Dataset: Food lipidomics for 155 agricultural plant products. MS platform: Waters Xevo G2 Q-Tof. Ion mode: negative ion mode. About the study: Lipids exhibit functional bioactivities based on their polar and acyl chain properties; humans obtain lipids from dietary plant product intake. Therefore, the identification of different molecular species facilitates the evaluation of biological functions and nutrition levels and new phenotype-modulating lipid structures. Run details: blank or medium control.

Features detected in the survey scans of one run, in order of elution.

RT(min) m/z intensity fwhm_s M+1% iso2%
12.86 695.474 2.5e2 2 - -
12.86 106.042 1.4e2 3 - -
12.87 216.881 2.1e2 3 - -
12.87 130.042 1.4e2 3 - -
12.87 107.025 1.3e2 1 - -
12.88 174.955 3.8e2 4 - -
12.89 143.865 2.1e2 3 - -
12.89 145.052 1.2e2 3 - -
12.90 169.879 2.5e2 2 - -
12.91 320.713 5.5e2 6 - -
12.91 324.708 3.4e2 2 - -
12.91 136.048 2.4e2 3 - -
12.91 133.041 1.5e2 2 - -
12.92 169.053 3.2e2 2 - -
12.92 148.048 2.1e2 3 - -
12.92 261.892 4.0e2 3 - -
12.92 243.900 2.4e2 3 - -
12.94 164.837 4.2e2 3 - -
12.94 146.965 5.4e2 3 - -
12.95 142.882 2.4e2 4 - -
12.95 304.920 3.5e2 4 - -
12.97 134.038 2.4e2 4 - -
12.97 141.868 3.4e2 2 - -
12.97 210.946 1.6e2 2 - -
12.97 146.881 1.4e2 3 - -
12.97 164.832 2.7e2 3 - -
12.98 318.717 2.0e2 4 - -
12.99 136.053 1.7e2 3 - -
12.99 106.041 2.1e2 3 - -
13.01 324.712 3.0e2 2 - -
13.01 182.839 1.7e2 2 - -
13.01 221.844 3.4e2 2 - -
13.02 671.470 2.8e2 3 - -
13.02 123.058 2.2e2 2 - -
13.02 130.971 4.5e2 2 - -
13.02 144.057 1.8e2 3 - -
13.03 214.883 5.3e2 2 - -
13.03 947.686 1.7e2 2 - -
13.04 142.877 3.6e2 2 - -
13.05 130.967 3.5e2 2 - -
13.05 134.038 2.9e2 3 - -
13.05 189.858 4.3e2 3 - -
13.06 671.462 3.6e2 1 - -
13.06 133.041 1.9e2 2 - -
13.06 210.951 3.1e2 4 - -
13.06 144.877 2.3e2 3 - -
13.07 188.971 4.9e2 3 - -
13.07 163.034 1.9e2 2 - -
13.07 172.869 1.8e2 3 - -
13.09 143.866 5.2e2 1 - -
13.09 148.048 1.6e2 4 - -
13.09 134.865 3.7e2 7 - -
13.09 136.049 3.4e2 2 - -
13.09 123.053 1.9e2 3 - -
13.09 107.027 1.3e2 1 - -
13.09 219.845 4.2e2 3 - -
13.09 318.938 1.3e2 2 - -
13.10 321.907 3.3e2 1 - -
13.10 168.885 1.8e2 3 - -
13.10 180.928 3.4e2 2 - -
13.10 324.720 2.8e2 3 - -
13.11 142.883 3.5e2 3 - -
13.11 130.042 2.8e2 2 - -
13.11 170.878 1.6e2 2 - -
13.11 132.868 4.4e2 2 - -
13.11 121.039 2.7e2 2 - -
13.12 130.966 2.2e2 2 - -
13.12 252.995 1.6e2 2 - -
13.12 144.881 4.2e2 2 - -
13.12 146.034 2.4e2 2 - -
13.13 136.860 2.1e2 3 - -
13.14 255.823 4.0e2 2 - -
13.14 210.949 3.6e2 3 - -
13.14 318.934 1.7e2 2 - -
13.14 170.886 1.3e2 2 - -
13.14 180.924 4.8e2 6 - -
13.15 170.875 1.2e2 3 - -
13.16 182.839 2.2e2 3 - -
13.17 123.056 3.4e2 2 - -
13.17 224.894 2.2e2 1 - -
13.17 141.022 1.2e2 2 - -
13.17 141.869 5.5e2 2 - -
13.17 164.835 4.9e2 2 - -
13.17 182.923 3.7e2 3 - -
13.17 276.741 1.7e2 3 - -
13.17 107.026 2.6e2 3 - -
13.17 304.920 1.9e2 1 - -
13.19 180.923 3.5e2 3 - -
13.19 168.886 3.9e2 2 - -
13.19 134.033 3.4e2 2 - -
13.20 214.882 4.2e2 4 - -
13.20 121.044 1.7e2 1 - -
13.20 324.712 3.0e2 3 - -
13.21 144.882 4.8e2 4 - -
13.21 142.880 2.7e2 3 - -
13.22 322.713 5.6e2 4 - -
13.22 182.918 2.8e2 3 - -
13.22 203.939 2.4e2 3 - -
13.22 243.902 3.1e2 3 - -
13.23 182.834 1.9e2 2 - -
13.23 124.054 1.5e2 4 - -
13.24 134.866 5.0e2 6 - -
13.24 144.878 3.3e2 3 - -
13.24 214.885 2.3e2 2 - -
13.24 144.890 1.2e2 3 - -
13.25 174.959 4.7e2 2 - -
13.25 164.837 3.2e2 1 - -
13.26 123.055 2.9e2 1 - -
13.26 170.888 2.6e2 2 - -
13.26 210.946 2.3e2 2 - -
13.26 182.923 3.3e2 2 - -
13.26 107.025 2.6e2 1 - -
13.27 178.974 1.6e2 3 - -
13.27 157.052 1.5e2 3 - -
13.27 134.034 2.0e2 3 - -
13.28 165.899 2.4e2 2 - -
13.28 130.043 2.6e2 2 - -
13.29 221.842 5.1e2 2 - -
13.29 184.946 4.8e2 2 - -
13.29 278.735 4.6e2 2 - -
13.29 252.999 3.6e2 3 - -
13.29 106.039 3.1e2 2 - -
13.29 210.953 5.6e2 2 - -
13.29 206.975 2.0e2 2 - -
13.30 278.743 2.2e2 2 - -
13.30 195.809 1.6e2 3 - -
13.30 123.901 1.5e2 2 - -
13.30 225.004 1.3e2 2 - -
13.30 174.956 4.2e2 3 - -
13.30 146.966 1.7e2 5 - -
13.31 178.981 3.0e2 1 - -
13.31 252.994 2.2e2 2 - -
13.31 144.885 2.0e2 4 - -
13.31 168.892 4.4e2 1 - -
13.31 170.888 2.6e2 1 - -
13.31 134.035 1.8e2 2 - -
13.32 261.892 1.9e2 2 - -
13.32 164.840 2.1e2 3 - -
13.33 320.723 4.0e2 2 - -
13.34 180.923 5.1e2 2 - -
13.34 168.905 1.4e2 3 - -
13.34 136.861 3.2e2 4 - -
13.35 206.969 2.3e2 2 - -
13.35 142.883 4.5e2 2 - -
13.35 107.026 2.2e2 3 - -
13.36 102.950 1.3e2 3 - -
13.36 256.960 1.3e2 3 - -
13.36 221.843 3.6e2 3 - -
13.37 174.960 2.9e2 3 - -
13.37 106.041 2.1e2 3 - -
13.37 165.900 1.6e2 2 - -
13.38 143.866 2.0e2 2 - -
13.38 182.924 5.2e2 6 - -
13.38 197.810 1.8e2 3 - -
13.39 163.905 3.1e2 1 - -
13.39 136.865 2.6e2 2 - -
13.39 324.714 2.4e2 2 - -
13.40 210.953 5.5e2 3 - -
13.41 180.922 5.7e2 6 - -
13.41 322.715 4.7e2 7 - -
13.41 174.956 3.4e2 7 - -
13.41 102.948 1.8e2 1 - -
13.42 341.051 1.8e2 2 - -
13.42 122.894 1.4e2 3 - -
13.42 126.881 3.2e2 2 - -
13.42 206.968 2.0e2 3 - -
13.42 195.903 1.7e2 3 - -
13.43 168.886 4.8e2 4 - -
13.43 136.862 4.4e2 6 - -
13.43 276.741 3.9e2 2 - -
13.43 143.864 2.7e2 3 - -
13.44 243.899 4.8e2 2 - -
13.44 142.881 2.6e2 2 - -
13.44 214.877 3.5e2 3 - -
13.45 162.839 4.3e2 6 - -
13.45 197.810 2.7e2 1 - -
13.45 324.714 2.6e2 3 - -
13.46 214.882 3.4e2 3 - -
13.46 146.936 2.4e2 2 - -
13.46 195.811 2.1e2 2 - -
13.47 143.868 4.0e2 3 - -
13.47 144.884 2.5e2 3 - -
13.47 166.912 2.0e2 3 - -
13.47 163.909 1.4e2 3 - -
13.47 203.938 1.3e2 2 - -
13.48 164.837 3.3e2 4 - -
13.48 216.878 2.6e2 3 - -
13.48 130.967 1.2e2 4 - -
13.48 168.888 4.1e2 2 - -
13.48 232.764 1.6e2 3 - -
13.49 141.868 5.2e2 2 - -
13.49 219.847 3.6e2 2 - -
13.49 121.040 3.1e2 5 - -
13.50 142.881 5.0e2 2 - -
13.50 136.053 2.1e2 2 - -
13.51 137.011 2.8e2 4 - -
13.51 102.947 1.3e2 4 - -
13.52 276.739 3.1e2 2 - -
13.52 107.024 2.4e2 3 - -
13.52 102.952 2.0e2 3 - -
